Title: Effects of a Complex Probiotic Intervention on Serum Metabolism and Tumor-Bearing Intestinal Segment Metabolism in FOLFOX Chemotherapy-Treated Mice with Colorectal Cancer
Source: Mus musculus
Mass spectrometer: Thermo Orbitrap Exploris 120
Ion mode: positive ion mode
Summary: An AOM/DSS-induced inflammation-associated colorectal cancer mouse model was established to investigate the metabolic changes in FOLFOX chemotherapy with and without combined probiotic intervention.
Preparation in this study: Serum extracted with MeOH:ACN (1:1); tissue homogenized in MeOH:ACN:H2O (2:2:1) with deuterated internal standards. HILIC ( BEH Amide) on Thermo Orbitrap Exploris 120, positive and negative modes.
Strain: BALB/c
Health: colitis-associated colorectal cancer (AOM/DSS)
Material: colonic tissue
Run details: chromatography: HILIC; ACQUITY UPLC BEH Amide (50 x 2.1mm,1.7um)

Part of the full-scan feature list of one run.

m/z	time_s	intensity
254.031	163	1.2e6
248.026	163	7.7e5
337.056	163	7.2e5
321.079	163	5.8e5
194.022	163	5.7e5
359.037	163	5.3e5
343.060	163	5.1e5
229.032	163	4.7e5
230.139	163	4.4e5
321.238	163	4.2e5
235.023	163	4.1e5
257.005	163	3.6e5
268.113	163	3.3e5
272.982	163	3.2e5
314.009	163	3.2e5
1089.177	163	3.1e5
176.139	163	3.0e5
270.058	163	2.7e5
102.055	163	2.6e5
151.058	163	2.3e5
172.108	163	2.2e5
285.982	163	2.1e5
265.999	163	2.0e5
142.976	163	2.0e5
412.020	163	2.0e5
111.016	163	1.6e5
288.957	163	1.5e5
412.071	163	1.4e5
367.984	163	1.4e5
168.052	163	1.3e5
240.120	164	2.3e6
219.136	164	2.3e6
159.065	164	1.2e6
256.094	164	9.3e5
85.028	164	7.4e5
286.107	164	5.9e5
206.078	164	3.5e5
300.129	164	3.5e5
307.044	164	2.8e5
444.014	164	2.4e5
354.984	164	2.2e5
225.072	164	1.8e5
209.052	164	1.7e5
213.054	164	1.7e5
199.039	164	1.7e5
139.018	164	1.6e5
373.934	164	1.4e5
428.038	164	1.4e5
247.177	164	1.3e5
260.160	165	2.1e6
142.035	165	1.8e6
166.051	165	1.3e6
158.012	165	1.2e6
184.003	165	9.7e5
173.071	165	3.0e5
290.196	165	2.6e5
263.061	165	2.4e5
336.034	165	2.3e5
222.055	165	2.2e5
352.009	165	2.1e5
307.062	165	1.9e5
265.052	165	1.8e5
323.040	165	1.8e5
281.030	165	1.7e5
371.043	165	1.6e5
245.150	165	1.3e5
120.102	165	2.2e6
189.123	165	1.3e6
199.999	165	6.7e5
175.108	165	6.2e5
168.025	165	6.0e5
247.004	165	3.5e5
297.991	165	2.6e5
262.981	165	2.5e5
185.021	165	2.0e5
161.071	165	1.9e5
197.992	165	1.9e5
279.038	165	1.8e5
278.954	165	1.8e5
222.005	165	1.7e5
241.050	165	1.7e5
175.002	165	1.7e5
143.995	165	1.6e5
182.066	165	1.6e5
239.019	165	1.3e5
124.024	166	2.3e6
89.034	166	2.2e6
199.001	166	1.2e6
200.023	166	1.1e6
184.045	166	8.5e5
117.048	166	6.0e5
192.123	166	5.5e5
98.975	166	5.3e5
89.071	166	4.6e5
104.992	166	3.8e5
138.041	166	3.6e5
125.025	166	2.9e5
154.134	166	2.7e5
128.101	166	2.6e5
206.027	166	2.2e5
144.113	166	2.2e5
155.068	166	2.0e5
112.062	166	2.0e5
74.071	166	1.9e5
158.972	166	1.8e5
208.180	166	1.7e5
196.952	166	1.7e5
298.097	166	1.7e5
190.097	166	1.6e5
72.081	167	2.3e6
99.092	167	1.5e6
142.134	167	1.5e6
74.096	167	1.4e6
89.107	167	1.1e6
136.062	167	9.2e5
112.050	167	8.8e5
125.107	167	6.1e5
88.112	167	5.0e5
122.081	167	4.9e5
117.102	167	4.6e5
145.108	167	4.4e5
116.082	167	4.0e5
111.055	167	3.8e5
163.050	167	3.1e5
157.083	167	3.1e5
88.087	167	2.7e5
129.102	167	2.5e5
128.082	167	2.4e5
85.076	167	2.3e5
145.133	167	2.1e5
103.123	167	1.7e5
129.139	167	1.6e5
186.112	167	1.6e5
130.159	167	1.5e5
100.076	167	1.4e5
130.122	167	1.4e5
158.996	167	1.3e5
202.118	167	1.8e6
168.090	167	1.5e6
230.044	167	1.2e6
303.145	167	5.8e5
147.113	167	4.8e5
525.101	167	3.1e5
130.050	167	2.5e5
157.097	167	2.2e5
331.234	167	2.0e5
203.150	167	1.7e5
132.077	167	1.6e5
414.999	167	1.5e5
211.071	167	1.4e5
306.994	167	1.3e5
134.117	167	1.3e5
228.109	168	1.3e6
148.004	168	1.1e6
246.133	168	1.1e6
205.118	168	9.8e5
699.575	168	6.5e5
258.110	168	5.7e5
396.023	168	5.5e5
163.978	168	5.1e5
156.077	168	4.8e5
184.073	168	4.3e5
332.517	168	3.7e5
286.176	168	3.6e5
824.587	168	3.4e5
888.095	168	3.2e5
763.079	168	3.0e5
770.068	168	2.7e5
701.074	168	2.4e5
771.066	168	2.3e5
833.571	168	2.2e5
297.121	168	2.1e5
896.077	168	1.8e5
226.083	168	1.6e5
115.086	168	1.6e5
213.087	168	1.6e5
159.113	168	1.5e5
140.093	168	1.5e5
246.145	169	1.9e6
1018.150	169	1.6e6
893.136	169	1.3e6
127.021	169	1.2e6
768.121	169	1.1e6
108.011	169	1.0e6
830.628	169	8.8e5
697.101	169	8.8e5
822.115	169	7.8e5
884.623	169	7.3e5
1143.166	169	7.0e5
955.643	169	6.0e5
698.099	169	6.0e5
1081.657	169	5.1e5
637.066	169	4.8e5
127.019	169	4.7e5
393.078	169	4.7e5
155.081	169	4.6e5
1080.658	169	4.4e5
190.082	169	4.3e5
831.129	169	4.3e5
643.107	169	4.0e5
